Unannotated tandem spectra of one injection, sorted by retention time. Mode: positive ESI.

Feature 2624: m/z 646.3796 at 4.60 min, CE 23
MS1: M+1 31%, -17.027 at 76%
Ion m/z, norm. int. (%)
75.8983, 47
80.0699, 40
102.9329, 47
184.0740, 100
253.2481, 43
295.9584, 42
339.0566, 45
351.0341, 40
369.8158, 41
466.2379, 87
538.0798, 45
644.3820, 45

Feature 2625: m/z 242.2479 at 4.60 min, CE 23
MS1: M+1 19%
Ion m/z, norm. int. (%)
55.6595, 96
85.0759, 100
100.1426, 93
134.1878, 84

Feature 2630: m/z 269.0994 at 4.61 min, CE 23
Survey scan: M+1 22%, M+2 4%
Ion m/z, norm. int. (%)
150.1915, 78
171.9520, 83
219.8787, 79
269.0992, 100

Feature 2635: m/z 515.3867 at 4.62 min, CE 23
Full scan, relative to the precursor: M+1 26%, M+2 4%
Ion m/z, norm. int. (%)
184.0733, 100
515.3865, 17

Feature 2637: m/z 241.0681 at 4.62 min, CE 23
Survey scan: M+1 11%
Ion m/z, norm. int. (%)
53.1339, 95
57.7938, 100
61.8839, 82
65.5552, 85
69.5597, 82
70.0334, 94
75.5196, 88
115.7888, 82
126.6044, 94
222.8527, 79
222.9721, 85

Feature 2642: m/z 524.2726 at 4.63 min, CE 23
Ion m/z, norm. int. (%)
184.0733, 54
185.0769, 8
186.0785, 3
280.2628, 4
463.2184, 3
481.2332, 6
524.2723, 100

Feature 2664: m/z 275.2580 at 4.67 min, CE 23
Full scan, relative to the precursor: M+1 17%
Ion m/z, norm. int. (%)
80.9575, 100
99.8950, 88
107.0574, 95
133.1740, 86
262.1806, 78

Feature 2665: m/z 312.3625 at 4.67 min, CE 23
Ion m/z, norm. int. (%)
135.9133, 4
172.8218, 4
255.0802, 4
281.8881, 4
299.0602, 5
312.3625, 100

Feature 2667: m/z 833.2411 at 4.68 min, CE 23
Ion m/z, norm. int. (%)
93.1040, 41
151.1109, 41
157.9394, 42
173.8431, 45
281.0516, 45
299.0613, 44
356.0725, 75
357.0683, 100
468.5041, 41
618.8661, 55
715.6381, 42
739.3097, 44

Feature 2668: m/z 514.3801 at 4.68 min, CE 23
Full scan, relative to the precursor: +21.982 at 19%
Ion m/z, norm. int. (%)
184.0733, 100
514.3822, 8

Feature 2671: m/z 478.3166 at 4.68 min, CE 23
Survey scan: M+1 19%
Ion m/z, norm. int. (%)
160.0729, 100
166.1137, 100

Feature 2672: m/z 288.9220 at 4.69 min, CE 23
Ion m/z, norm. int. (%)
90.9767, 95
220.9347, 100

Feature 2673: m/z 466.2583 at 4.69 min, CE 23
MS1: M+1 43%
Ion m/z, norm. int. (%)
51.0055, 77
103.9527, 78
108.1050, 100
216.9894, 74
281.0348, 90
296.0800, 77
298.0628, 74
298.3330, 86
350.0053, 91
386.0865, 94

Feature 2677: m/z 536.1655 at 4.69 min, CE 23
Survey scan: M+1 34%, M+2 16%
Ion m/z, norm. int. (%)
66.8977, 21
89.9264, 21
93.8604, 21
184.0733, 100
277.9494, 26
281.0513, 29
299.0613, 81
415.0368, 36
477.2910, 26
503.1082, 39

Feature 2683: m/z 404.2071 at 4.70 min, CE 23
Ion m/z, norm. int. (%)
73.0954, 91
74.0351, 82
87.9795, 100
155.1624, 87

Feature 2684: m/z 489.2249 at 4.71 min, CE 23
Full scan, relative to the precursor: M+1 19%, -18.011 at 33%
Ion m/z, norm. int. (%)
61.0797, 4
69.9034, 4
69.9860, 4
88.9780, 5
96.9429, 4
98.0155, 4
119.9149, 4
136.9285, 5
146.9877, 4
287.0087, 4
325.3758, 5
418.9940, 5
489.2255, 100

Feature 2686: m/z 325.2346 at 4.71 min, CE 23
Ion m/z, norm. int. (%)
64.9377, 9
68.0101, 8
155.8074, 9
250.2345, 8
317.7866, 9
325.2350, 100

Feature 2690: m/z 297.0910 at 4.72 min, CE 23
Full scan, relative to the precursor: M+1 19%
Ion m/z, norm. int. (%)
83.9640, 2
84.8872, 2
113.9633, 2
117.8762, 2
133.1151, 2
192.1991, 2
205.0518, 2
215.0703, 2
297.0911, 100

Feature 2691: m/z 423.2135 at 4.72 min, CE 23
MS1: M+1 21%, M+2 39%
Ion m/z, norm. int. (%)
156.0566, 3
342.4143, 3
400.0377, 3
423.2141, 100

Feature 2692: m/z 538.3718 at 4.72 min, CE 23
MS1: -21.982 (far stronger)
Ion m/z, norm. int. (%)
57.0780, 8
108.1462, 8
146.9819, 22
163.0448, 9
273.1657, 8
329.1169, 8
478.2937, 12
479.2979, 84
538.3713, 100

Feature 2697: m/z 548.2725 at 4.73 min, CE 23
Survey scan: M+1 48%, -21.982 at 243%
Ion m/z, norm. int. (%)
87.0905, 5
184.0733, 37
198.9411, 5
199.9521, 5
204.1904, 6
370.8544, 6
473.6849, 5
548.2719, 100

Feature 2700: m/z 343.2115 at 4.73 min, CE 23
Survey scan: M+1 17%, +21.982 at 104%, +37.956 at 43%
Ion m/z, norm. int. (%)
122.0033, 100
214.0174, 94
271.7479, 78
325.9542, 86

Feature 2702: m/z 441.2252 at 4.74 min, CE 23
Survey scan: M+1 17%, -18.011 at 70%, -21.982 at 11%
Ion m/z, norm. int. (%)
58.0738, 2
80.9164, 2
82.9681, 2
133.1103, 2
240.2909, 2
247.1335, 2
355.9894, 2
441.2245, 100

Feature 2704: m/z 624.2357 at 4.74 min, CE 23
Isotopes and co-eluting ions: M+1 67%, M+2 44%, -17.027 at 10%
Ion m/z, norm. int. (%)
184.0735, 100
239.0944, 19
283.1938, 17
295.1040, 22
410.3095, 18
444.2561, 24
563.2059, 28
578.2531, 28

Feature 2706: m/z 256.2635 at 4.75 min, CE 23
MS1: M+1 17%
Ion m/z, norm. int. (%)
256.2632, 100

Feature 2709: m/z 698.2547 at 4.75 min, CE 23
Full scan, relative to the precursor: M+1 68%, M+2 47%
Ion m/z, norm. int. (%)
113.0480, 48
184.0735, 76
202.0890, 67
221.0847, 56
236.9325, 37
239.0952, 100
283.0300, 46
295.1033, 73
369.1235, 56
418.0964, 38
420.0557, 38
551.7026, 37
562.2904, 51
681.1562, 44

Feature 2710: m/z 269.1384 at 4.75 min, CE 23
Ion m/z, norm. int. (%)
269.0993, 100
269.2475, 1

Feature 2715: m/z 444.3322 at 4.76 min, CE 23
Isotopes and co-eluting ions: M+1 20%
Ion m/z, norm. int. (%)
91.9474, 93
97.0084, 100

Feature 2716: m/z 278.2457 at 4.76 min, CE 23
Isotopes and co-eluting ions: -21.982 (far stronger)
Ion m/z, norm. int. (%)
66.7598, 12
71.5806, 12
81.8633, 12
92.9773, 11
94.1822, 11
184.4178, 13
235.4804, 13
278.2458, 100

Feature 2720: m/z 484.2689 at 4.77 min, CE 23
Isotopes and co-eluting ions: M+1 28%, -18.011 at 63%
Ion m/z, norm. int. (%)
133.0857, 23
155.1096, 20
211.9864, 19
484.2760, 100

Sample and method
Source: Homo sapiens
Acquired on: Thermo Orbitrap Exploris 240
Treatment: mock infection
Material: cultured fibroblast cells
Time: 72 hours post infection
Strain: HFF-hTERT fibroblasts
Run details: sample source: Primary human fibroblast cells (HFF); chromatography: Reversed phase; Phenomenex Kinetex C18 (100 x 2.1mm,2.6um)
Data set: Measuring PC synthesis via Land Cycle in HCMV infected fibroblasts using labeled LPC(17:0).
